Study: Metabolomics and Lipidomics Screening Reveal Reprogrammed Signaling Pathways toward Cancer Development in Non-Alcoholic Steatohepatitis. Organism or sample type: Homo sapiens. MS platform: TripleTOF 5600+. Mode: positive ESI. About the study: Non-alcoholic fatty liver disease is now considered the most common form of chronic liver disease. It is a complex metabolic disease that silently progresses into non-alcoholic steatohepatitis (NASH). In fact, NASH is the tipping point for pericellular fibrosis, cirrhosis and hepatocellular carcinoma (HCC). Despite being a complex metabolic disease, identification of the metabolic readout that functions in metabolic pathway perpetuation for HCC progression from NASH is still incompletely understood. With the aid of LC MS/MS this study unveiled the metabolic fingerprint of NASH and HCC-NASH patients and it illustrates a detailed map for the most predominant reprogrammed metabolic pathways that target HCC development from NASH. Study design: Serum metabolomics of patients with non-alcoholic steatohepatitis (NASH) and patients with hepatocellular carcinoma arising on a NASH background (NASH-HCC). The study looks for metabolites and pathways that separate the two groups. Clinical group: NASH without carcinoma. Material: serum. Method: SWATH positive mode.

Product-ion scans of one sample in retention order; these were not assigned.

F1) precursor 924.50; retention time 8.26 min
921.547;50
920.057;29
919.563;100
912.518;30
911.530;34
910.515;30
908.520;37
907.551;35
905.516;35
903.509;51
902.999;39
902.506;39
901.998;31
527.319;30

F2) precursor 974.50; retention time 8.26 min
972.565;19
971.557;37
966.534;29
965.524;19
961.530;30
960.555;60
959.547;100
959.053;28
958.540;31
957.533;38
953.550;19
953.051;21
952.504;26
951.528;39

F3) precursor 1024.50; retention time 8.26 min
1021.587;43
1020.561;30
1019.597;32
1018.625;29
1016.616;26
1014.570;25
1014.069;30
1013.572;44
1012.616;29
1005.583;49
1004.572;34
1003.570;58
1001.571;32
527.324;100

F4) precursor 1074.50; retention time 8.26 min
1072.618;39
1071.615;66
1070.617;100
1069.585;19
1068.585;21
1067.606;17
1061.607;24
1061.143;22
1058.585;24
1057.578;54
1057.093;21
1056.593;82
1055.626;28
1054.602;57

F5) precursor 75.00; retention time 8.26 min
72.082;11
72.043;4
70.062;3
69.045;13
67.055;3
61.036;19
60.081;6
60.049;14
59.048;100
58.065;8
57.033;2
56.049;5
55.052;6
53.002;10

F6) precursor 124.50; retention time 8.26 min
121.026;11
118.084;84
109.006;19
91.053;15
83.052;12
81.068;15
77.037;16
73.063;14
70.066;14
65.038;42
59.071;30
59.048;62
58.064;100
55.054;11

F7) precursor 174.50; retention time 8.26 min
170.102;28
163.124;23
163.038;24
162.112;100
161.093;21
152.066;26
149.023;55
146.064;26
135.093;29
135.043;48
133.064;23
132.102;29
86.097;37
73.066;24

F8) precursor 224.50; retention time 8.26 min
220.179;38
219.173;28
217.105;30
211.142;47
205.160;90
177.125;38
177.054;38
165.054;29
159.067;54
149.022;100
135.046;26
129.068;28
91.053;25
77.039;34

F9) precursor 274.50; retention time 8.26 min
267.979;7
265.980;7
265.191;4
225.967;4
223.971;4
222.031;16
205.087;6
182.019;6
180.021;20
152.028;5
150.025;17
149.023;100
143.071;5
117.056;9

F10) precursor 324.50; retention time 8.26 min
321.148;14
316.139;18
315.133;79
287.142;21
274.116;45
273.122;100
255.113;33
245.127;14
228.105;12
227.121;23
176.111;14
173.130;11
150.092;12
86.061;15

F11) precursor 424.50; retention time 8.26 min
418.248;8
417.256;23
416.253;100
415.262;5
410.128;4
409.188;3
405.763;6
396.753;4
394.271;8
376.257;5
365.199;11
206.154;3
147.047;9
86.060;4

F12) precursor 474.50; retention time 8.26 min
468.233;20
467.230;51
463.278;27
462.274;65
461.294;16
459.287;17
411.226;14
410.230;31
409.226;100
191.075;34
189.095;14
148.049;19
147.048;85
145.068;20

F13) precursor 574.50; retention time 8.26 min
571.346;15
570.320;24
569.315;80
566.361;25
565.361;70
564.359;100
563.387;14
548.336;33
547.333;99
505.340;17
487.329;14
177.113;23
133.086;34
89.060;15

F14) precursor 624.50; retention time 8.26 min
618.414;15
617.413;50
616.407;79
604.351;10
600.403;13
599.400;46
598.397;100
513.346;16
428.292;14
343.239;11
261.162;10
258.187;21
235.145;8
173.133;10

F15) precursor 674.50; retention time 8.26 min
668.402;4
667.419;6
657.386;8
656.377;23
655.374;45
654.366;100
650.397;6
642.397;5
641.892;5
638.419;4
617.407;4
616.408;10
599.395;4
598.398;7

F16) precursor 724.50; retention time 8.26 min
722.428;54
721.428;65
716.414;43
713.415;48
712.414;54
709.438;44
705.931;56
705.426;67
700.444;45
697.927;43
697.431;55
645.332;100
574.296;52
445.251;42

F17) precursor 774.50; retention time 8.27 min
767.474;44
766.460;43
765.451;46
761.466;63
760.964;61
760.347;56
759.848;44
758.425;43
753.966;51
753.469;100
752.965;83
752.811;74
752.312;81
645.335;48

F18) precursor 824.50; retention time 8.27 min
820.325;22
819.821;25
817.498;25
816.995;26
816.489;28
811.503;21
810.506;30
809.836;48
809.494;28
809.334;84
808.996;32
808.832;100
808.500;38
807.487;26

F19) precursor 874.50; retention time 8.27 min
872.532;80
872.024;76
871.537;43
865.525;43
865.029;81
864.536;100
864.031;89
863.519;39
863.013;38
862.508;28
858.494;36
855.473;38
854.974;35
854.473;34

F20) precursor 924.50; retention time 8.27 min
922.541;36
921.564;84
920.563;57
920.063;55
919.569;100
918.560;74
907.543;49
906.516;42
904.015;39
903.516;57
903.006;50
902.493;81
902.005;52
527.318;65

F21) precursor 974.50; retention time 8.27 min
972.083;22
971.550;31
970.574;22
966.544;21
965.539;25
961.564;23
960.566;60
959.547;100
958.528;33
957.535;46
952.528;23
951.522;22
951.053;17
950.552;19

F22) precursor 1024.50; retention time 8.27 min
1020.529;48
1019.576;30
1015.099;27
1014.569;31
1014.071;26
1013.570;27
1008.128;28
1007.090;26
1006.594;32
1006.093;52
1005.573;37
1003.565;64
1001.057;27
527.319;100

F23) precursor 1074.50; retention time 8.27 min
1072.640;21
1071.629;57
1070.615;100
1068.624;29
1063.615;27
1061.614;23
1060.636;25
1058.590;32
1057.595;59
1057.084;19
1056.602;53
1055.620;56
1054.614;57
1051.195;18

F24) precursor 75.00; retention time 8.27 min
72.078;5
71.065;5
70.065;8
69.043;21
65.041;3
61.039;6
61.026;10
60.078;5
60.051;17
59.049;100
56.048;2
55.054;3
53.038;2
53.000;11

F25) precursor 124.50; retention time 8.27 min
122.094;12
121.030;12
119.087;10
118.086;100
103.051;11
93.056;11
77.038;12
72.081;12
70.064;16
65.038;19
59.071;23
59.049;33
58.064;56
55.054;10

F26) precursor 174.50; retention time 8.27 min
170.101;44
163.037;33
162.113;100
161.093;39
158.098;32
157.086;30
149.024;78
135.044;67
132.101;44
117.066;33
110.072;29
86.097;48
86.059;28
70.065;30

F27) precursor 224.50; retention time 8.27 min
220.182;37
219.174;20
217.111;20
211.145;30
209.157;24
205.157;100
165.054;40
159.068;27
155.073;18
149.025;100
128.065;18
119.084;18
117.065;21
77.037;20

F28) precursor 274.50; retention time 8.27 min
267.973;6
265.979;7
265.190;4
225.965;4
223.968;4
222.031;12
205.084;7
182.019;5
180.020;16
150.026;12
149.022;100
120.080;5
117.056;6
86.060;5

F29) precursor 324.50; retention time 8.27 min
317.121;22
316.143;22
315.136;70
311.207;17
287.142;26
274.125;38
273.126;100
258.189;17
255.113;25
245.129;15
228.108;22
227.120;33
173.134;18
86.061;45

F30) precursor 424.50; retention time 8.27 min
419.260;4
418.252;9
417.253;34
416.252;100
415.252;9
405.757;9
402.264;4
396.751;4
394.270;13
376.260;6
365.197;8
206.157;5
147.047;9
86.061;4

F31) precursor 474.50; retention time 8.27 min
468.230;17
467.230;44
463.280;24
462.276;63
461.293;15
459.281;17
410.231;33
409.227;97
341.017;12
191.073;31
189.095;13
147.047;100
145.067;23
103.020;13

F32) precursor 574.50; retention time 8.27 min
571.343;11
570.322;23
569.317;82
566.367;28
565.365;70
564.360;98
563.386;10
549.342;13
548.338;50
547.334;100
505.342;11
177.113;26
133.087;42
89.060;15

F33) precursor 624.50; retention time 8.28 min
618.413;15
617.413;49
616.407;75
600.402;12
599.402;46
598.398;100
513.345;17
428.293;12
343.240;11
287.177;9
261.162;12
258.187;21
235.144;8
173.134;10

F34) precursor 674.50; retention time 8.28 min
670.378;3
668.404;3
667.420;5
657.379;7
656.374;20
655.370;40
654.365;100
650.399;4
642.392;4
641.896;4
617.410;4
616.412;9
599.399;4
598.395;6

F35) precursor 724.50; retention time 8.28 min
721.425;63
713.417;34
712.413;52
709.452;46
706.430;36
705.924;42
705.426;74
700.444;35
697.933;42
697.428;51
646.335;39
645.330;100
574.291;46
445.249;43

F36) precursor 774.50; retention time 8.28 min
771.942;38
767.469;50
766.452;48
765.443;63
761.461;73
760.961;76
760.340;45
759.839;41
758.412;48
753.965;58
753.464;100
752.962;93
752.311;81
645.331;51

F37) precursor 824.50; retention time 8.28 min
822.462;21
819.822;23
816.998;32
816.498;34
811.505;22
810.503;35
809.837;50
809.500;36
809.336;100
809.003;29
808.835;99
808.500;47
807.495;32
645.331;23

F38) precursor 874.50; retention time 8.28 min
872.532;78
872.029;59
871.518;38
865.528;42
865.032;63
864.532;100
864.037;96
863.524;50
863.032;35
862.508;30
860.498;35
855.505;29
854.995;27
854.489;36

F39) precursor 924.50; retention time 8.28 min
922.544;61
921.563;83
920.565;84
920.065;71
919.566;100
918.543;82
915.528;50
910.511;52
905.534;55
904.008;44
903.506;63
903.003;50
902.500;73
902.006;57

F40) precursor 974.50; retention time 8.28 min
970.571;19
967.531;22
966.043;19
965.539;21
961.543;24
960.549;49
959.551;100
959.040;22
958.539;30
958.047;21
957.544;43
951.536;21
951.046;19
950.552;21

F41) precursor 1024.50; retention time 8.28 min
1020.543;58
1019.588;46
1018.635;40
1015.588;47
1014.071;53
1013.555;40
1007.598;36
1006.075;42
1005.565;59
1005.091;37
1004.586;58
1003.552;96
1001.555;57
527.314;100

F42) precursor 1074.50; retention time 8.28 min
1072.612;37
1071.627;54
1070.616;100
1069.611;26
1068.585;24
1064.616;33
1064.090;23
1058.610;49
1057.617;50
1056.597;88
1055.627;41
1054.617;77
1053.621;21
1051.571;29

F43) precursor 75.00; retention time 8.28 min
72.081;5
72.041;4
71.064;4
69.044;16
65.038;8
61.039;15
60.081;6
60.048;4
59.049;100
58.995;4
58.028;3
55.051;3
53.039;6
53.001;8

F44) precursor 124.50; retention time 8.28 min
122.101;8
121.096;12
121.029;12
119.089;11
118.087;100
115.053;8
91.054;11
72.080;8
70.066;14
65.040;12
59.073;16
59.049;24
58.067;58
55.055;8

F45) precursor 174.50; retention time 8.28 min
171.150;22
162.113;100
161.099;24
149.023;49
139.113;21
135.088;21
135.043;50
133.065;23
132.104;25
120.081;28
115.053;21
91.054;23
86.097;48
84.958;26

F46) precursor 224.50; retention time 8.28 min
222.114;24
220.182;27
219.173;24
217.108;22
211.142;39
206.169;29
205.157;57
177.053;22
165.055;26
159.064;39
149.023;100
146.062;21
93.071;25
91.055;21

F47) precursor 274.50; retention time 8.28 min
267.981;5
265.980;6
265.189;5
225.970;7
223.971;5
222.033;12
205.086;6
182.017;5
180.022;16
150.026;13
149.023;100
143.074;5
117.058;10
86.059;6

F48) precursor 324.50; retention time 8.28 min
317.123;27
315.137;90
301.146;19
299.702;19
287.140;28
274.117;39
273.124;100
255.114;28
245.131;21
228.106;19
227.118;32
173.133;28
133.085;17
86.061;54

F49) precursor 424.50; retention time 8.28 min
419.261;5
418.258;9
417.258;32
416.255;100
415.265;8
409.188;7
405.762;10
395.276;5
394.271;15
376.259;11
365.201;14
206.157;7
147.047;11
86.059;5

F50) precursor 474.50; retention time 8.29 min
467.230;38
463.279;23
462.275;63
461.293;16
459.282;16
411.228;12
410.231;37
409.226;100
341.019;13
191.075;34
148.049;16
147.047;95
145.068;20
103.020;13

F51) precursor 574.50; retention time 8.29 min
570.322;22
569.315;73
566.364;26
565.361;65
564.358;90
563.386;10
549.341;12
548.336;45
547.333;100
505.339;11
221.138;9
177.113;27
133.086;42
89.060;15

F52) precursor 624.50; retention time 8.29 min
618.412;15
617.412;48
616.407;75
600.402;12
599.400;48
598.396;100
513.344;19
428.290;12
343.239;12
287.176;9
261.162;12
258.186;22
235.145;10
173.133;11

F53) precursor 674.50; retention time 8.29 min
668.405;3
667.416;5
658.376;3
657.376;8
656.369;20
655.370;38
654.363;100
650.397;4
641.897;3
638.414;3
617.403;4
616.406;10
599.397;3
598.398;7

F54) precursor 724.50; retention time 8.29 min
722.418;55
721.422;87
713.416;49
712.413;76
710.458;64
709.453;100
706.422;50
705.926;54
705.424;88
699.433;42
697.928;46
697.426;56
645.333;96
574.295;53

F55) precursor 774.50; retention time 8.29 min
767.462;62
766.452;61
765.436;100
761.962;43
761.464;64
760.962;59
760.345;44
753.968;55
753.466;90
752.965;83
752.815;40
752.314;61
750.459;49
645.330;43

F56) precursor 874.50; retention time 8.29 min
872.533;63
872.034;62
871.522;29
865.523;46
865.030;61
864.534;100
864.031;69
863.523;40
863.017;28
862.490;42
860.505;37
855.981;23
854.477;35
850.497;28

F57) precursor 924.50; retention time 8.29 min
921.558;78
920.555;84
920.061;50
919.560;100
918.551;55
911.529;43
910.489;46
907.530;39
904.516;43
904.015;40
903.502;57
903.004;55
902.501;66
901.993;34

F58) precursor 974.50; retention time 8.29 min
972.577;22
971.562;21
969.525;22
966.519;23
965.529;29
961.573;30
960.539;66
959.549;100
958.526;43
958.035;26
957.537;44
953.544;28
951.537;28
950.546;25

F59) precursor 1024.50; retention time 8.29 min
1022.064;44
1014.589;58
1014.076;41
1013.581;56
1010.101;46
1006.583;43
1005.582;54
1004.592;69
1003.579;71
1001.585;45
984.602;41
983.590;65
983.103;42
527.324;100

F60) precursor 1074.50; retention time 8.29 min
1072.615;31
1071.630;64
1070.608;94
1070.141;30
1069.615;23
1068.603;29
1063.132;23
1062.635;23
1058.607;46
1057.614;63
1056.605;100
1055.615;62
1054.620;78
1051.609;22

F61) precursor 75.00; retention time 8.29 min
72.078;5
70.067;3
69.043;18
67.054;2
61.036;15
60.985;4
60.081;7
60.046;10
59.050;100
58.877;12
58.029;3
57.062;4
55.054;4
53.002;6

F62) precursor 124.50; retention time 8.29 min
121.030;13
119.090;14
118.086;100
114.091;15
96.044;10
93.056;10
73.066;12
72.081;10
70.065;13
65.038;9
59.071;16
59.050;33
58.065;57
55.055;10

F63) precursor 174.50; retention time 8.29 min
172.112;35
170.098;60
163.039;31
162.110;100
158.094;33
157.091;29
151.113;26
149.020;91
135.044;42
133.063;30
128.106;25
103.037;24
93.069;29
86.095;40

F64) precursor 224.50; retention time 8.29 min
222.117;33
220.185;25
219.174;22
217.109;26
214.091;17
211.148;27
205.162;48
165.056;30
159.067;46
149.023;100
121.067;19
93.070;27
91.054;22
77.040;20

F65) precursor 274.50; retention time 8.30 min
267.983;6
265.982;7
261.159;4
225.970;7
224.030;3
223.972;6
222.033;7
205.084;8
182.018;5
180.021;15
150.026;12
149.023;100
117.061;6
86.058;5

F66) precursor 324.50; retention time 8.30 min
317.128;18
315.136;77
301.145;19
300.206;17
299.709;20
274.116;29
273.126;100
258.186;27
255.115;17
228.100;17
227.114;31
176.108;20
173.132;35
86.060;52

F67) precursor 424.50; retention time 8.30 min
418.249;10
417.257;28
416.250;100
415.255;9
406.257;7
405.760;11
396.757;7
395.269;5
394.265;13
376.257;8
365.197;9
206.152;5
147.044;10
86.058;5

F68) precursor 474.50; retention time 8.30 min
468.239;12
467.230;41
463.281;21
462.275;58
461.297;12
459.280;15
410.231;30
409.227;100
341.021;12
191.074;28
189.095;13
147.048;90
145.068;22
103.019;14

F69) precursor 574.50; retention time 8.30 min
571.332;11
570.316;25
569.313;85
566.361;27
565.361;69
564.358;98
549.337;11
548.335;40
547.332;100
505.336;10
221.138;10
177.113;26
133.086;39
89.059;16

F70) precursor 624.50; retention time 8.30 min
618.411;16
617.408;47
616.404;72
600.399;14
599.398;50
598.393;100
513.343;18
428.290;14
343.237;12
287.175;9
261.159;12
258.185;21
235.143;10
173.133;11

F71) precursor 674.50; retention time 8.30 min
668.403;3
667.413;6
658.375;3
657.377;7
656.372;22
655.367;40
654.360;100
650.392;6
642.396;3
641.892;5
617.401;5
616.403;12
599.394;3
598.392;9

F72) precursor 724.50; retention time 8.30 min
722.423;34
721.423;45
713.404;32
712.409;41
711.441;22
710.464;50
709.463;100
705.928;31
705.426;37
697.926;25
697.428;30
645.331;53
574.293;25
445.252;23

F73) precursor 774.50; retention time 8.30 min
767.460;44
766.455;58
765.438;100
761.469;46
760.962;48
760.344;28
758.419;31
753.964;36
753.471;64
752.966;57
752.315;40
751.455;35
750.464;50
645.332;32

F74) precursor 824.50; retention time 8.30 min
819.832;27
817.493;35
816.999;44
816.496;56
811.510;32
810.515;60
809.841;51
809.498;39
809.338;100
809.001;46
808.837;96
808.499;79
807.497;36
645.330;22

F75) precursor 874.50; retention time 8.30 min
872.528;87
872.030;68
871.527;32
870.514;25
865.534;37
865.025;64
864.530;100
864.024;80
863.519;45
863.017;28
862.491;24
860.502;23
856.510;23
850.500;24

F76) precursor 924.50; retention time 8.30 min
921.549;55
921.063;27
920.566;64
920.060;74
919.561;100
918.550;58
917.524;32
916.536;32
904.542;35
903.503;60
903.003;58
902.507;59
901.993;42
897.547;28

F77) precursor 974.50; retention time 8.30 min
971.561;40
971.084;24
970.550;31
965.531;28
965.070;26
961.522;26
960.553;53
959.540;100
959.042;37
958.546;45
958.028;35
957.529;60
953.566;28
950.549;27

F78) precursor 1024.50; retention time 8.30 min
1022.599;39
1022.101;38
1021.580;45
1020.592;44
1019.597;39
1018.612;49
1015.092;42
1013.584;56
1006.573;42
1005.571;82
1004.592;48
1003.571;91
1001.577;54
527.324;100

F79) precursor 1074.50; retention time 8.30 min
1071.606;51
1070.611;100
1069.595;19
1068.611;35
1061.600;27
1058.590;31
1057.589;59
1056.579;71
1055.613;49
1054.609;67
1053.100;19
1052.602;21
1051.134;19
1046.150;24

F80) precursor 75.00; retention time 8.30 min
72.043;6
70.065;5
69.046;19
66.045;2
65.038;5
61.040;22
61.027;3
60.080;4
60.047;9
59.050;100
58.876;3
56.048;2
55.054;10
53.003;10

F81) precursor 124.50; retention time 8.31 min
121.031;9
118.085;100
114.092;9
109.012;10
84.080;9
77.040;12
73.063;20
72.080;9
70.065;11
65.040;24
59.071;23
59.049;29
58.065;61
55.055;10

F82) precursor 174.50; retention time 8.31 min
170.098;61
166.098;25
163.037;33
162.111;100
158.094;25
149.024;46
135.043;45
133.099;24
120.083;28
115.052;30
86.096;30
84.960;30
77.038;24
67.054;26

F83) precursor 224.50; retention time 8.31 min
222.108;25
220.182;27
219.174;22
217.104;18
211.145;26
205.159;100
177.124;22
177.051;18
165.053;29
159.063;41
155.070;15
149.021;88
91.053;29
79.053;16

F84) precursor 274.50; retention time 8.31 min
267.981;5
265.982;7
225.966;5
223.972;4
222.031;11
205.086;5
182.019;5
180.021;12
173.132;3
150.027;14
149.023;100
121.030;5
117.058;6
86.060;7

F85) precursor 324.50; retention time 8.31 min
316.143;23
315.138;100
311.202;26
301.141;24
299.708;25
287.142;60
274.114;50
273.126;91
258.185;25
255.114;33
227.119;23
202.125;22
173.134;40
86.060;55

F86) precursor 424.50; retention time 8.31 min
418.264;6
417.257;28
416.253;100
415.252;10
410.766;6
409.177;9
406.267;8
405.760;25
397.263;6
396.759;8
394.273;11
365.197;9
147.046;9
86.060;5

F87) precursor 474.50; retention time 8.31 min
468.225;12
467.227;42
463.276;21
462.274;64
461.292;16
460.287;16
459.277;16
445.119;16
411.223;14
410.229;41
409.224;100
191.073;24
147.047;77
145.067;18

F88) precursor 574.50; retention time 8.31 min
571.343;10
570.322;24
569.316;82
566.362;23
565.363;63
564.359;95
549.338;10
548.336;38
547.333;100
505.339;9
221.139;10
177.113;23
133.086;38
89.059;14

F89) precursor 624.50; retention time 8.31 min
618.412;15
617.410;49
616.405;78
600.399;13
599.400;47
598.396;100
513.343;17
428.292;12
343.241;10
287.177;7
261.161;10
258.186;20
235.144;8
173.133;9

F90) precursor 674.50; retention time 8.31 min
668.406;3
667.414;5
658.390;3
657.393;9
656.376;22
655.371;42
654.365;100
650.397;5
642.408;5
641.898;4
617.409;6
616.408;12
599.393;5
598.400;10

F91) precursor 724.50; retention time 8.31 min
722.420;22
721.429;35
713.418;21
712.421;33
711.466;19
710.469;51
709.470;100
706.418;20
705.932;20
705.432;32
697.930;24
697.432;29
645.337;29
624.419;19
